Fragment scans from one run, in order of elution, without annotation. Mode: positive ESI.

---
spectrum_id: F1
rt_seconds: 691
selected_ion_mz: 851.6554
peakList:
  117.0869: 6
  127.0682: 6
  133.0793: 10
  161.0831: 7
  201.1349: 7
  215.1424: 8
  221.1200: 6
  284.1388: 6
  309.2698: 26
  310.2781: 14
  311.2890: 9
  327.1776: 6
  327.2075: 6
  337.1011: 52
  338.1037: 32
  339.1193: 9
  385.2898: 6
  455.3522: 7
  533.4424: 22
  534.4609: 11
  535.4556: 9
  803.6661: 6
  808.0018: 6
  842.5975: 6
  847.6931: 10
  847.9455: 8
  848.6353: 8
  851.6554: 100

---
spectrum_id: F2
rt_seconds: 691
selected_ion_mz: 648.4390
peakList:
  117.0861: 7
  175.1280: 4
  176.1341: 5
  215.1513: 6
  233.1668: 5
  327.2265: 5
  337.1008: 100
  338.1050: 8
  339.3235: 4
  351.2163: 4
  380.2419: 3
  389.2512: 13
  429.2781: 4
  447.2918: 13
  448.2896: 4
  496.3190: 4
  496.8278: 6
  503.3197: 4
  505.3324: 9
  563.3756: 6
  564.3784: 4
  610.4821: 4
  611.4761: 4
  621.4206: 11
  645.5095: 7
  646.5049: 4
  646.5464: 4
  648.4379: 14

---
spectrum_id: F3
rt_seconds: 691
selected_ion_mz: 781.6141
peakList:
  109.0970: 9
  142.0499: 7
  151.0939: 6
  165.0843: 9
  175.0966: 6
  175.1457: 7
  188.1130: 7
  189.1618: 7
  217.1282: 9
  233.1745: 6
  241.2091: 11
  283.2581: 8
  283.2734: 12
  297.2795: 7
  307.2496: 8
  309.2740: 18
  310.2764: 11
  310.3123: 6
  352.2910: 7
  367.3239: 7
  374.0850: 8
  525.3712: 10
  680.5102: 8
  737.2420: 6
  778.6666: 12
  779.5517: 6
  779.8288: 6
  781.6161: 100

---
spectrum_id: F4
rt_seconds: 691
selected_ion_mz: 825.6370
peakList:
  99.1144: 8
  151.1092: 8
  177.1052: 9
  182.1656: 8
  184.0658: 8
  195.1120: 7
  255.2225: 8
  261.1055: 25
  283.1789: 8
  283.2579: 22
  293.2067: 9
  297.2748: 16
  309.2720: 7
  310.2846: 10
  313.2648: 7
  331.2214: 8
  339.2831: 7
  568.2994: 7
  568.4799: 8
  587.4877: 13
  618.4774: 8
  627.4749: 7
  821.6215: 7
  822.6909: 8
  823.5333: 8
  823.5977: 14
  823.6476: 8
  825.6448: 100

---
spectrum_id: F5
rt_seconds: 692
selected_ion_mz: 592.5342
peakList:
  95.0808: 16
  101.0541: 13
  108.0873: 14
  109.0960: 14
  111.1120: 37
  121.0964: 32
  123.1103: 15
  135.1144: 26
  136.1155: 15
  151.1413: 31
  153.1247: 27
  155.1393: 22
  163.1417: 16
  167.1392: 17
  193.1543: 17
  195.1773: 21
  219.2064: 14
  247.2351: 87
  265.2491: 34
  266.2529: 19
  281.1859: 16
  283.2627: 14
  284.2629: 29
  307.2553: 15
  311.2911: 79
  588.5016: 17
  589.5053: 100
  590.5018: 37

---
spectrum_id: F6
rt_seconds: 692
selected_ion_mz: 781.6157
peakList:
  93.0636: 6
  95.0814: 7
  147.1815: 5
  191.1015: 6
  197.2182: 5
  199.1264: 6
  212.9924: 5
  217.0810: 5
  218.0972: 5
  227.2433: 10
  270.1343: 7
  283.2547: 15
  284.2641: 7
  297.2829: 7
  307.2608: 9
  308.2648: 10
  309.2793: 19
  310.2923: 9
  327.1996: 5
  337.1043: 5
  394.3473: 6
  413.3188: 6
  429.3646: 5
  525.3672: 10
  545.3875: 5
  699.4823: 5
  777.6461: 6
  781.6139: 100

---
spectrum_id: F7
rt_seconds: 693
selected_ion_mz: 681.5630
peakList:
  99.0771: 2
  116.1030: 3
  132.0965: 5
  140.0941: 2
  177.1082: 2
  183.2067: 2
  221.2008: 2
  241.2206: 4
  243.0970: 2
  244.0965: 3
  280.2630: 6
  283.2589: 10
  284.2587: 2
  285.2600: 2
  337.1058: 18
  338.1011: 3
  339.1165: 3
  350.3482: 1
  351.3486: 2
  365.1331: 40
  366.1383: 13
  366.2665: 2
  367.1360: 2
  367.1946: 1
  373.2012: 2
  611.5205: 2
  679.5199: 2
  681.5638: 100

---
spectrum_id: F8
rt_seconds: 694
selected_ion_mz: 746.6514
peakList:
  97.0994: 7
  99.0757: 8
  123.1162: 7
  130.1544: 7
  177.1563: 7
  184.0688: 14
  195.1195: 7
  229.1514: 9
  240.1115: 7
  245.1337: 8
  269.2418: 7
  303.1876: 7
  309.2772: 100
  310.2771: 22
  311.2972: 14
  319.2484: 7
  327.2227: 9
  409.2656: 6
  466.8028: 8
  469.4119: 8
  496.8248: 6
  525.3429: 7
  533.4482: 7
  545.4225: 7
  640.4459: 7
  743.5799: 71
  744.5817: 49
  746.6411: 11

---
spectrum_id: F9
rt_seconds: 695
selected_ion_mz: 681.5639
peakList:
  118.0815: 2
  151.1050: 2
  171.1001: 2
  183.0947: 2
  217.1462: 2
  219.1726: 2
  251.2538: 2
  283.2578: 5
  284.2639: 7
  285.2729: 5
  299.2800: 2
  327.2512: 2
  329.2081: 2
  335.2072: 2
  335.2917: 2
  337.1060: 19
  338.1170: 5
  339.1059: 3
  350.3451: 2
  365.1366: 44
  366.1389: 12
  367.2324: 2
  609.5090: 2
  663.6277: 2
  664.6231: 3
  678.5921: 2
  679.5292: 4
  681.5643: 100

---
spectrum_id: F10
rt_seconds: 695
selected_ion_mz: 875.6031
peakList:
  117.0844: 3
  125.0880: 3
  147.1135: 2
  159.1091: 4
  217.2008: 4
  291.2232: 3
  308.1993: 3
  311.0908: 3
  337.1039: 100
  337.2350: 5
  338.1016: 18
  339.1062: 3
  365.1363: 47
  373.2461: 3
  448.3006: 3
  505.3560: 3
  533.4501: 5
  534.4681: 3
  535.4604: 6
  559.4685: 7
  561.4836: 8
  562.4809: 4
  593.2804: 6
  595.2712: 4
  871.5685: 4
  872.5685: 5
  872.7249: 5
  873.5867: 3

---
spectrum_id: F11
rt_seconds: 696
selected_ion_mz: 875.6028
peakList:
  87.0387: 3
  149.0575: 3
  156.1093: 2
  159.1135: 2
  184.0770: 2
  193.1373: 2
  204.1493: 2
  211.1328: 2
  307.1441: 3
  308.2634: 2
  311.2135: 3
  337.1023: 100
  338.1056: 18
  339.1064: 4
  364.3713: 3
  365.1347: 46
  366.1360: 8
  393.2598: 3
  533.4531: 13
  534.4608: 3
  561.4858: 12
  594.2690: 3
  603.4071: 2
  629.4278: 2
  639.4041: 3
  871.5720: 5
  872.5805: 3
  872.6494: 3

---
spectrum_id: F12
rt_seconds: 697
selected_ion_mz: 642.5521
peakList:
  95.0825: 30
  107.0801: 28
  115.0648: 25
  117.0727: 23
  145.0968: 19
  157.1152: 22
  175.1302: 22
  186.1208: 26
  233.1733: 32
  245.2320: 24
  264.2568: 24
  265.2511: 25
  267.2528: 19
  291.2178: 39
  309.2758: 61
  309.3283: 29
  310.2869: 24
  333.2839: 27
  344.2224: 22
  350.7289: 24
  363.3268: 20
  389.2498: 20
  447.2886: 27
  563.3738: 39
  638.5352: 26
  639.5329: 100
  640.5081: 27
  640.5385: 33

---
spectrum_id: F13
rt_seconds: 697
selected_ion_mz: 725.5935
peakList:
  121.1043: 12
  138.0979: 12
  159.1520: 6
  167.0708: 7
  177.1065: 11
  189.1595: 9
  217.1967: 7
  229.1944: 9
  283.2658: 16
  284.2678: 19
  291.2292: 6
  335.2902: 6
  351.2514: 6
  385.2282: 12
  398.2690: 7
  413.3630: 6
  422.4361: 6
  429.3040: 10
  564.3948: 7
  625.5829: 6
  689.4550: 7
  719.9948: 6
  722.6181: 11
  723.0082: 12
  723.4799: 16
  723.5858: 33
  725.5887: 100

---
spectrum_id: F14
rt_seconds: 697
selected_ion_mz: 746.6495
peakList:
  89.0553: 12
  109.0951: 9
  112.0815: 7
  121.0972: 7
  133.0803: 7
  175.1269: 6
  210.0791: 10
  233.1727: 9
  247.2137: 6
  248.1720: 9
  250.1463: 7
  283.2636: 12
  309.2770: 100
  310.2757: 10
  311.2902: 13
  336.1902: 7
  353.2149: 8
  353.3040: 7
  361.2580: 8
  429.2717: 8
  431.2800: 7
  451.2454: 7
  463.3348: 9
  554.3826: 6
  742.7769: 6
  743.5758: 31
  744.5861: 30
  746.6487: 11

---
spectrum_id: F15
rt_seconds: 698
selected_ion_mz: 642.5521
peakList:
  174.1347: 14
  175.1313: 16
  183.1990: 18
  221.1730: 14
  233.1720: 14
  263.2338: 18
  285.2232: 14
  300.2755: 19
  309.2713: 29
  329.2533: 18
  331.2546: 18
  333.2722: 30
  335.2667: 15
  337.3083: 19
  380.2494: 29
  389.2705: 16
  390.2657: 16
  405.3135: 17
  409.2661: 17
  525.8460: 17
  563.3776: 27
  609.4855: 14
  619.3913: 16
  638.5395: 24
  639.5403: 49
  640.5341: 16
  640.5683: 27
  642.5511: 100

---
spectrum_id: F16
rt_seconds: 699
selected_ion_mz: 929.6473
peakList:
  133.0813: 3
  176.1350: 2
  365.1339: 100
  366.1379: 17
  367.1396: 3
  513.3997: 3
  514.3944: 3
  585.4677: 2
  587.5035: 5
  588.5219: 2
  613.5092: 2
  925.6858: 2
  926.5847: 3
  927.1096: 12
  927.6367: 3

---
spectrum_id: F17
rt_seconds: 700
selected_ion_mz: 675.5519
peakList:
  86.1094: 3
  109.0731: 4
  132.1060: 7
  133.9783: 4
  147.1117: 3
  152.0861: 3
  191.1653: 4
  227.1679: 3
  243.0790: 4
  248.2481: 4
  283.2611: 77
  284.2635: 7
  305.2484: 4
  309.2658: 4
  311.2888: 5
  327.2218: 9
  337.0659: 3
  337.1035: 31
  365.1335: 100
  366.1339: 6
  393.2956: 30
  393.4423: 4
  394.3024: 6
  396.3413: 4
  418.3232: 4
  609.4843: 12
  673.5276: 8
  675.5519: 90

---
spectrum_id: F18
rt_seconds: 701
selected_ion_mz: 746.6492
peakList:
  95.0793: 8
  117.0848: 7
  123.1205: 5
  147.1083: 5
  149.0549: 6
  151.1066: 7
  153.0878: 6
  179.1388: 5
  184.0674: 6
  192.1076: 6
  193.1555: 6
  250.2332: 6
  260.2377: 5
  261.1640: 6
  265.1589: 7
  309.2779: 100
  310.2760: 16
  311.2890: 10
  367.1695: 5
  377.3422: 6
  380.2573: 8
  447.2854: 8
  587.4954: 7
  609.5019: 7
  641.9384: 6
  743.5820: 12
  744.5778: 10
  744.8460: 6

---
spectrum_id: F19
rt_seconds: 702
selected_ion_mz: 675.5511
peakList:
  89.0508: 4
  93.0573: 4
  109.0730: 3
  115.0728: 5
  125.0974: 4
  144.1065: 4
  162.1332: 4
  165.0882: 5
  167.0809: 4
  201.1605: 4
  239.1596: 4
  243.0930: 5
  265.2639: 4
  283.2593: 77
  284.2630: 17
  311.2980: 5
  320.1939: 5
  327.2290: 13
  337.1036: 56
  337.1449: 4
  365.1324: 100
  389.2186: 6
  393.2972: 45
  394.3003: 12
  609.4825: 21
  610.4763: 6
  673.5496: 8
  675.5505: 91

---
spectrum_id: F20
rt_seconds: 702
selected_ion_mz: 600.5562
peakList:
  107.0872: 5
  111.1069: 5
  121.0970: 5
  167.1074: 6
  205.0778: 4
  207.1312: 4
  209.1503: 4
  223.2018: 6
  253.1866: 4
  259.1012: 4
  259.2496: 4
  266.2520: 4
  271.2423: 4
  281.2484: 4
  284.3052: 5
  287.1614: 4
  297.2741: 4
  309.2333: 7
  309.2776: 100
  310.2804: 24
  338.1121: 5
  339.3244: 6
  361.2822: 4
  365.0985: 6
  365.1310: 14
  533.4565: 9
  534.4778: 4
  598.5106: 5

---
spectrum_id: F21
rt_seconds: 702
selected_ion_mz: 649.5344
peakList:
  159.0927: 2
  239.1184: 3
  301.2080: 4
  309.2751: 4
  323.2591: 3
  327.2255: 9
  337.1043: 100
  337.1548: 3
  338.1047: 12
  351.2373: 2
  393.2949: 7
  394.2999: 5
  409.2698: 3
  473.9817: 2
  496.8377: 3
  505.3271: 2
  583.4640: 8
  584.4792: 3
  585.4921: 2
  647.4611: 2
  647.5035: 5
  647.5518: 11
  649.5338: 36

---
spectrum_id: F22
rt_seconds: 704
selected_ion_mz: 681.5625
peakList:
  97.0952: 2
  337.1036: 39
  338.1072: 13
  365.1343: 100
  366.1377: 29
  367.1374: 4
  610.4852: 5
  665.6385: 3
  679.5746: 4
  681.5635: 18

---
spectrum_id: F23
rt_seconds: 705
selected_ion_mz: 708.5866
peakList:
  147.0533: 2
  365.1333: 100
  366.1354: 26
  367.1360: 3
  708.5823: 21

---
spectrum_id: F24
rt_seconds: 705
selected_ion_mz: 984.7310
peakList:
  115.0716: 64
  117.0868: 57
  118.0905: 25
  157.1208: 70
  159.1321: 48
  175.1304: 100
  186.1192: 44
  215.1556: 49
  233.1725: 91
  244.1611: 47
  252.1824: 28
  273.1841: 68
  349.2631: 29
  387.2946: 29
  407.2958: 45
  415.8153: 27
  445.2216: 36
  447.2996: 47
  476.3269: 24
  505.3311: 34
  563.3683: 25
  564.3733: 28
  621.4113: 34
  679.4718: 28
  795.5465: 24
  981.7680: 27
  983.1703: 42
  984.7322: 85

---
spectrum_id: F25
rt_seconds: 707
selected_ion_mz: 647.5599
peakList:
  86.0915: 2
  111.0421: 2
  135.0023: 2
  137.1442: 3
  149.0651: 3
  149.1294: 2
  233.2317: 3
  249.1041: 3
  283.2638: 2
  284.2620: 3
  301.2173: 5
  307.1481: 3
  309.2744: 4
  310.2776: 4
  323.2544: 8
  327.2259: 20
  337.1021: 100
  338.1098: 2
  340.3348: 2
  393.2921: 5
  394.3170: 2
  458.2920: 2
  583.4755: 5
  609.4776: 6
  611.4980: 4
  612.4210: 2
  621.4114: 2
  647.5505: 17

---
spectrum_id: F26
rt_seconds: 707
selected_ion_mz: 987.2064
peakList:
  99.0742: 10
  115.0711: 16
  117.0869: 29
  157.1009: 16
  157.1175: 18
  159.1358: 10
  175.1300: 29
  204.1514: 13
  215.1441: 19
  233.1745: 32
  235.1590: 9
  244.1674: 12
  291.2136: 17
  299.7234: 14
  302.2032: 13
  328.7487: 10
  387.2229: 9
  407.2999: 9
  424.3272: 8
  425.3125: 19
  447.3089: 9
  474.3507: 12
  563.3809: 9
  680.4581: 9
  984.7350: 23
  985.2359: 31
  985.6411: 10
  987.2152: 100

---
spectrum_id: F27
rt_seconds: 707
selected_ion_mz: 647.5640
peakList:
  189.1593: 3
  249.1089: 7
  307.2937: 2
  309.2781: 7
  323.2531: 6
  327.2244: 17
  327.2670: 2
  337.1028: 100
  337.2629: 3
  393.2983: 5
  583.4679: 9
  587.4998: 3
  609.4853: 4
  610.4879: 3
  645.5074: 6
  647.5599: 24

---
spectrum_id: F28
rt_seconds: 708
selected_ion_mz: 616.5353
peakList:
  93.0636: 3
  109.0935: 3
  145.1079: 3
  146.0975: 4
  159.1132: 3
  165.1587: 4
  177.1619: 4
  203.1738: 4
  247.2440: 3
  264.1296: 3
  301.2046: 3
  302.2182: 5
  305.1658: 4
  309.2764: 100
  310.2840: 13
  311.2902: 16
  312.2972: 4
  321.2479: 5
  324.3165: 4
  327.2158: 3
  331.2588: 5
  333.2753: 21
  334.2751: 4
  372.2333: 3
  583.4819: 6
  613.5149: 88
  614.5234: 54
  616.5398: 20

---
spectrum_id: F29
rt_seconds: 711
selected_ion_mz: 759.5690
peakList:
  99.0772: 26
  115.0717: 21
  117.0839: 50
  157.1174: 36
  175.1273: 100
  186.1173: 28
  195.1460: 20
  197.1096: 18
  215.1449: 31
  233.1717: 82
  244.1620: 26
  262.1955: 19
  291.2157: 25
  331.2168: 19
  389.2575: 22
  409.2726: 24
  425.3256: 15
  438.2852: 16
  446.2347: 18
  447.2946: 28
  496.3374: 17
  500.3628: 22
  505.3367: 52
  525.8339: 16
  542.8869: 15
  563.3788: 31
  621.4172: 21
  679.4586: 24

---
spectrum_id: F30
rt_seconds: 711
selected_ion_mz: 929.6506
peakList:
  117.1416: 3
  133.0826: 6
  138.0857: 3
  159.1219: 3
  232.0522: 3
  249.1487: 3
  290.8940: 4
  337.1074: 18
  338.1057: 7
  365.1335: 100
  366.1357: 21
  367.2599: 3
  453.3320: 3
  457.3261: 3
  460.2799: 3
  585.4717: 5
  587.5072: 5
  588.5059: 3
  611.4994: 16
  612.5042: 7
  613.5202: 8
  614.5158: 6
  926.6124: 17
  926.7024: 6
  927.1090: 19
  927.1620: 7
  927.6118: 8
  928.1211: 10

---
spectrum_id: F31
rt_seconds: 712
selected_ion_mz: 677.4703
peakList:
  283.2637: 10
  284.2649: 4
  327.2258: 19
  328.2294: 4
  337.1029: 43
  338.1039: 12
  365.1336: 100
  366.1406: 15
  367.1467: 3
  393.2992: 3
  395.2843: 2
  609.4808: 21
  610.4839: 8
  611.4954: 10
  612.5110: 2
  675.5595: 5

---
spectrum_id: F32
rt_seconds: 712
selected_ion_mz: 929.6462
peakList:
  189.1611: 3
  191.2079: 2
  224.0645: 3
  269.2374: 2
  291.1688: 3
  309.2831: 4
  337.1059: 25
  338.1004: 9
  365.0766: 3
  365.1343: 100
  365.2483: 3
  366.1360: 25
  367.1373: 3
  438.7904: 3
  583.4597: 2
  586.5027: 3
  587.5092: 7
  611.4977: 18
  612.5029: 7
  613.5076: 9
  614.5386: 3
  615.5248: 3
  616.5341: 3
  926.6145: 7
  927.1171: 19
  927.6075: 11
  927.7055: 4
  928.1154: 8

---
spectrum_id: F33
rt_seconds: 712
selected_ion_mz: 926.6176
peakList:
  175.1480: 4
  289.2085: 5
  310.2818: 5
  337.1036: 61
  344.1428: 4
  359.2166: 5
  365.1331: 100
  366.1353: 18
  585.4750: 8
  587.4946: 13
  609.4777: 15
  610.4739: 6
  611.4985: 76
  612.4993: 27
  613.5051: 16
  922.0246: 17
  922.6020: 7
  922.7190: 5
  923.0173: 18
  923.6921: 6
  923.7432: 5
  924.0209: 5
  924.1166: 8
  924.1423: 10
  924.6349: 15
  924.7050: 10
  924.8183: 8
  926.6145: 28

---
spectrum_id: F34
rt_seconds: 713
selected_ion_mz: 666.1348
peakList:
  117.0847: 13
  157.1193: 10
  175.1284: 13
  186.1205: 8
  215.1440: 4
  233.1696: 17
  244.1652: 8
  255.1581: 4
  273.1815: 6
  291.2169: 4
  331.2072: 5
  371.2374: 6
  380.2446: 4
  389.2502: 12
  438.2760: 8
  447.2901: 12
  495.3179: 4
  496.3317: 8
  505.3327: 14
  541.3880: 4
  563.3783: 9
  564.3735: 5
  609.4802: 7
  610.4731: 4
  621.4149: 10
  622.4192: 6
  663.5520: 100
  664.5521: 41

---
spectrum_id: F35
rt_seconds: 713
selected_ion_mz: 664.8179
peakList:
  108.0789: 17
  115.0720: 29
  117.0869: 78
  137.1035: 16
  157.1175: 28
  175.1296: 76
  215.1429: 24
  233.1732: 44
  251.1745: 20
  273.1817: 25
  291.2145: 49
  311.2927: 24
  313.1944: 16
  365.1308: 20
  389.2464: 31
  438.2760: 20
  447.2924: 100
  465.3398: 22
  467.3069: 30
  505.3329: 56
  506.3387: 20
  563.3781: 66
  564.3827: 18
  574.8877: 16
  609.4850: 33
  621.4121: 23
  661.5305: 19
  662.5283: 28

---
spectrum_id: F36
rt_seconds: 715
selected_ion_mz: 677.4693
peakList:
  283.2613: 11
  327.2266: 13
  328.2335: 2
  337.1036: 33
  338.1062: 5
  365.1331: 100
  366.1376: 10
  609.4782: 16
  610.4909: 8
  611.4977: 4
  675.5551: 2

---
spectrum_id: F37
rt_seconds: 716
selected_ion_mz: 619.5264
peakList:
  109.1077: 2
  149.1276: 1
  163.1485: 2
  173.1236: 2
  177.1630: 2
  191.1693: 2
  193.1999: 2
  305.2549: 1
  307.3057: 1
  309.2765: 1
  310.2758: 3
  311.2939: 9
  312.2981: 3
  313.2960: 1
  321.2711: 1
  323.2950: 2
  327.2335: 3
  334.2760: 1
  365.1370: 2
  380.7489: 1
  395.3546: 2
  583.4515: 2
  616.5303: 11
  616.9337: 1
  617.4388: 2
  617.5119: 2
  617.5636: 5
  619.5237: 100

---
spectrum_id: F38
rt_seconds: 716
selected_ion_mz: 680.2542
peakList:
  283.2610: 4
  284.2661: 2
  327.2259: 11
  328.2263: 3
  337.1024: 42
  338.1064: 7
  365.1334: 100
  366.1383: 22
  367.1389: 3
  609.4779: 10
  610.4833: 6
  611.4969: 6

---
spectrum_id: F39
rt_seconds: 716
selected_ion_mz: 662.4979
peakList:
  100.1060: 15
  115.0708: 32
  117.0865: 85
  137.1022: 19
  157.1150: 39
  175.1304: 61
  186.1197: 21
  215.1599: 18
  233.1726: 97
  255.1555: 19
  291.2103: 22
  309.2770: 100
  310.2807: 79
  311.2903: 60
  331.2108: 24
  351.2171: 21
  389.2501: 49
  390.2534: 15
  409.2686: 26
  447.2938: 71
  448.2975: 26
  503.3096: 21
  505.3336: 62
  506.3458: 17
  563.3748: 37
  564.3741: 21
  621.4215: 37
  660.6064: 16

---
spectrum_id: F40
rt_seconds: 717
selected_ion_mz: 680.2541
peakList:
  283.2629: 4
  327.2224: 17
  328.2269: 4
  337.1013: 43
  338.1062: 11
  339.1043: 2
  365.1325: 100
  366.1382: 20
  367.1414: 3
  609.4813: 10
  610.4823: 7
  611.4901: 4

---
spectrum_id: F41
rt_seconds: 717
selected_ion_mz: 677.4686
peakList:
  283.2606: 14
  284.2604: 4
  327.2237: 19
  328.2254: 3
  337.1011: 45
  338.1050: 5
  365.1324: 100
  366.1399: 13
  609.4791: 21
  610.4803: 8
  611.4916: 7
  675.5707: 2

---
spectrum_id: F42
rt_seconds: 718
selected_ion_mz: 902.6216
peakList:
  124.0860: 3
  133.0822: 6
  149.0947: 6
  201.1057: 3
  249.1109: 5
  293.1371: 4
  307.2589: 3
  309.2786: 21
  310.2785: 4
  337.1041: 100
  338.1076: 13
  339.1105: 5
  365.1325: 58
  366.1376: 14
  406.2889: 4
  425.3681: 4
  513.3941: 8
  514.3978: 4
  557.4148: 4
  558.4229: 7
  559.4721: 5
  585.4761: 4
  586.4847: 4
  587.4987: 10
  588.5018: 11
  899.6658: 7
  900.7314: 7
  901.0599: 5

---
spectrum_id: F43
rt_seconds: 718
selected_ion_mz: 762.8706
peakList:
  87.0388: 26
  99.0774: 26
  115.0713: 33
  117.0862: 93
  157.1192: 31
  175.1310: 100
  186.1193: 36
  215.1450: 27
  233.1706: 78
  251.1828: 28
  267.1739: 25
  291.2139: 39
  302.2084: 34
  349.2555: 30
  389.2496: 42
  409.2625: 28
  438.2803: 31
  445.2321: 26
  447.2920: 47
  467.3068: 27
  496.3293: 43
  505.3335: 59
  525.8506: 26
  554.3638: 25
  563.3763: 70
  621.4111: 33
  679.4501: 51
  737.4994: 74

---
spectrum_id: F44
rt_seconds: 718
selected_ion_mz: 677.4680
peakList:
  283.2596: 13
  284.2643: 2
  327.2244: 22
  328.2306: 3
  337.1014: 53
  338.1067: 9
  365.1346: 100
  366.1371: 23
  393.2931: 2
  609.4823: 19
  610.4789: 7
  611.4944: 6
  675.5492: 3

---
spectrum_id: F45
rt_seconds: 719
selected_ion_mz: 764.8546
peakList:
  115.0710: 25
  117.0875: 53
  157.1207: 37
  175.1300: 46
  186.1237: 25
  233.1752: 37
  234.1729: 23
  244.1617: 24
  273.1836: 43
  305.8662: 28
  331.2119: 27
  389.2505: 26
  409.2612: 47
  438.2879: 38
  447.2942: 32
  467.3034: 24
  495.3191: 25
  496.3341: 31
  505.3345: 61
  506.3342: 25
  525.3550: 25
  563.3726: 34
  621.4163: 48
  679.4674: 31
  737.5043: 32
  738.4974: 42
  761.5828: 25
  764.8602: 100

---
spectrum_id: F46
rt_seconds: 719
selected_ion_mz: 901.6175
peakList:
  117.0813: 3
  143.0963: 3
  309.2787: 5
  310.2730: 4
  331.1696: 3
  336.8909: 3
  337.1019: 100
  338.1067: 31
  339.1107: 4
  363.1622: 3
  365.1344: 46
  366.1377: 8
  555.3921: 3
  557.4105: 3
  558.4164: 4
  559.4701: 3
  560.4726: 3
  585.4902: 5
  586.4879: 7
  587.5045: 13
  588.5039: 10
  589.5101: 3
  897.1917: 3
  897.6918: 6
  898.7343: 4
  899.5773: 7
  899.6187: 4
  899.6738: 10

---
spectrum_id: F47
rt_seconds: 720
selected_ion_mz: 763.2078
peakList:
  101.0913: 28
  115.0704: 28
  117.0869: 97
  157.1206: 49
  175.1293: 98
  186.1184: 60
  233.1721: 100
  255.1516: 27
  273.1843: 55
  291.2116: 35
  302.2040: 53
  309.2763: 25
  351.2260: 27
  389.2495: 48
  409.2657: 33
  438.2833: 52
  438.7890: 38
  447.2931: 80
  467.8106: 38
  496.3355: 31
  505.3337: 49
  525.8547: 36
  554.3743: 38
  563.3785: 36
  621.4158: 93
  679.4606: 84
  737.4999: 65
  761.5596: 25

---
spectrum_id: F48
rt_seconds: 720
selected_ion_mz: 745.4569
peakList:
  121.1044: 5
  135.1082: 4
  213.1782: 5
  233.0788: 4
  291.2153: 4
  295.2639: 4
  305.1393: 4
  305.2628: 5
  309.2733: 6
  311.2880: 5
  327.2262: 68
  328.2347: 14
  329.2336: 5
  332.2091: 5
  334.2366: 4
  346.1826: 4
  349.1907: 5
  353.3490: 4
  365.1327: 8
  403.2383: 8
  560.4609: 5
  609.4835: 100
  610.4836: 33
  611.4979: 23
  712.5817: 6
  742.5869: 8
  743.5004: 6
  743.5922: 21

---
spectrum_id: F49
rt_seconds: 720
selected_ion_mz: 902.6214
peakList:
  155.1747: 4
  175.1474: 5
  177.1059: 6
  193.1519: 4
  249.1103: 4
  291.2694: 3
  293.1375: 5
  309.2755: 19
  310.2792: 3
  337.1026: 100
  338.1040: 15
  339.1042: 7
  365.1357: 42
  365.1906: 4
  366.1375: 6
  423.3584: 5
  453.3127: 3
  513.3968: 3
  514.3895: 6
  561.4854: 4
  586.4902: 5
  587.4964: 16
  587.5543: 3
  588.5034: 8
  644.9663: 3
  899.6786: 9
  900.0975: 5
  900.6751: 6

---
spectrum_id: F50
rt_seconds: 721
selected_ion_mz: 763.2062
peakList:
  99.0755: 28
  117.0867: 80
  118.0926: 25
  157.1193: 61
  175.1290: 100
  233.1727: 100
  244.1666: 45
  267.1734: 25
  291.2130: 75
  302.2108: 26
  360.2532: 24
  380.2436: 34
  389.2634: 28
  409.2714: 27
  438.2846: 52
  447.2938: 58
  467.3086: 24
  496.3274: 25
  505.3302: 41
  506.3405: 24
  554.3739: 30
  563.3730: 58
  564.3815: 34
  621.4169: 68
  622.4177: 24
  679.4565: 50
  737.4976: 70
  761.5904: 26

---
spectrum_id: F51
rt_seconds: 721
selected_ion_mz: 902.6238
peakList:
  115.0726: 3
  239.1461: 6
  309.2738: 5
  337.1023: 100
  338.1055: 13
  339.1071: 9
  365.1356: 58
  366.1417: 10
  437.3612: 3
  458.3411: 4
  513.3962: 7
  557.4136: 3
  558.4315: 6
  584.4964: 4
  585.4716: 4
  586.4863: 5
  587.5022: 22
  588.5228: 3
  589.5147: 3
  634.8828: 3
  898.6559: 3
  899.6757: 8
  899.7300: 4
  900.0879: 6
  900.1486: 8
  900.2930: 3
  900.6106: 8
  902.6201: 8

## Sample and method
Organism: Homo sapiens
Acquired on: maXis
Study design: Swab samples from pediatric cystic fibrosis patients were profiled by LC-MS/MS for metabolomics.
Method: maXis LC-MS/MS
Clinical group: pediatric cystic fibrosis
Project: Pediatric CF samples
Keywords: Cystic fibrosis, pediatric
